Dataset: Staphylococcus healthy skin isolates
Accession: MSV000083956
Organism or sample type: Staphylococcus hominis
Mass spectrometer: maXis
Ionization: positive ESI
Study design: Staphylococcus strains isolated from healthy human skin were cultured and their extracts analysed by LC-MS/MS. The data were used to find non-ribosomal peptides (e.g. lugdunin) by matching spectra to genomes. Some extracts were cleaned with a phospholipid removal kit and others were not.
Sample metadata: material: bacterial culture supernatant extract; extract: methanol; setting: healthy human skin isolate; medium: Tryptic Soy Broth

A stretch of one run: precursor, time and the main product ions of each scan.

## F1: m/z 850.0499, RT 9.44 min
strong (>30%): 808.000 809.006
medium (5-30%): 191.908 199.095 243.943 245.941 266.996 327.983 356.073 359.038 371.088 380.925 417.160 431.969 441.959 445.128 451.951 483.162 513.965 520.130 540.973 543.946 563.976 564.949 675.990 676.995 765.924 807.905 808.915 850.062
weak (<5%): 175.126 290.015 357.063 521.131 575.040 809.990

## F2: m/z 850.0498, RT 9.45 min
strong (>30%): 807.984
medium (5-30%): 115.076 157.123 173.122 175.133 175.995 227.921 228.920 236.959 237.181 239.100 287.990 301.285 311.300 344.989 355.014 357.950 359.013 361.035 371.106 429.110 430.056 445.148 451.965 465.348 503.029 505.099 523.946 524.978 535.338 581.979 583.968 675.967 742.188 806.479 807.720

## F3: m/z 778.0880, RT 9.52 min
strong (>30%): 693.990
medium (5-30%): 98.952 175.113 215.158 225.058 226.923 233.136 242.961 246.925 259.998 266.933 267.967 297.047 297.077 297.926 325.126 345.041 355.088 359.041 368.269 422.304 423.239 429.900 445.113 503.102 505.176 541.950 561.907 562.001 581.984 690.334 693.866 694.988 735.991 736.041 737.060

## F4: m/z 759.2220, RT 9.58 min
strong (>30%): 239.094 299.064 300.065 301.064 344.969 355.065 359.027 415.037
medium (5-30%): 109.098 118.089 164.061 207.026 210.015 231.036 240.105 248.981 267.007 281.005 281.049 283.023 303.055 342.017 346.981 357.011 360.030 361.031 399.113 401.023 429.002 429.082 432.074 451.894 504.045 504.097 505.111 583.039

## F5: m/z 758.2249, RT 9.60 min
strong (>30%): 299.064 344.981 359.028 429.081
medium (5-30%): 99.084 147.061 149.038 221.084 225.045 226.048 229.021 239.096 239.228 281.023 281.052 283.021 291.171 299.020 300.050 301.057 313.110 324.985 325.987 342.945 345.976 346.955 355.082 356.075 357.056 360.031 361.051 415.036 419.047 503.139 627.998 736.611

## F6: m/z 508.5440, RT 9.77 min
strong (>30%): 508.547
medium (5-30%): 123.044 167.072 177.116 219.139 237.104 253.273 254.247 256.261 271.271 281.300 282.272 283.279 284.302 293.117 299.307 300.265 310.314 324.338 475.284 506.456 506.530
weak (<5%): 85.101 226.217 227.223 254.199 256.888 315.157 353.949

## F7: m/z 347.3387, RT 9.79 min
strong (>30%): 347.342
medium (5-30%): 137.065 150.125 163.074 198.129 240.994 285.121 289.252 293.025

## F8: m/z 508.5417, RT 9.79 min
strong (>30%): 508.545
medium (5-30%): 85.103 183.213 240.029 256.267 282.288 307.125 332.145
weak (<5%): 233.072 251.173 253.253 254.256 258.164 265.203 281.313 284.302 309.329 321.923 326.320 347.347 377.021 383.378 425.991 444.028 447.405 470.131 499.951

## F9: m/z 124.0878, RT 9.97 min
strong (>30%): 115.965 116.967 124.089
medium (5-30%): 91.955 113.968 114.970 115.911 120.976

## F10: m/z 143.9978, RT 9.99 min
strong (>30%): 117.983 121.967 132.969
medium (5-30%): 84.959 92.949 100.968 101.951 114.959 115.964 116.000 116.971 116.990 120.963 122.012 122.969 131.960 133.974 135.989 140.964

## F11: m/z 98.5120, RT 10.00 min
strong (>30%): 95.516 98.513
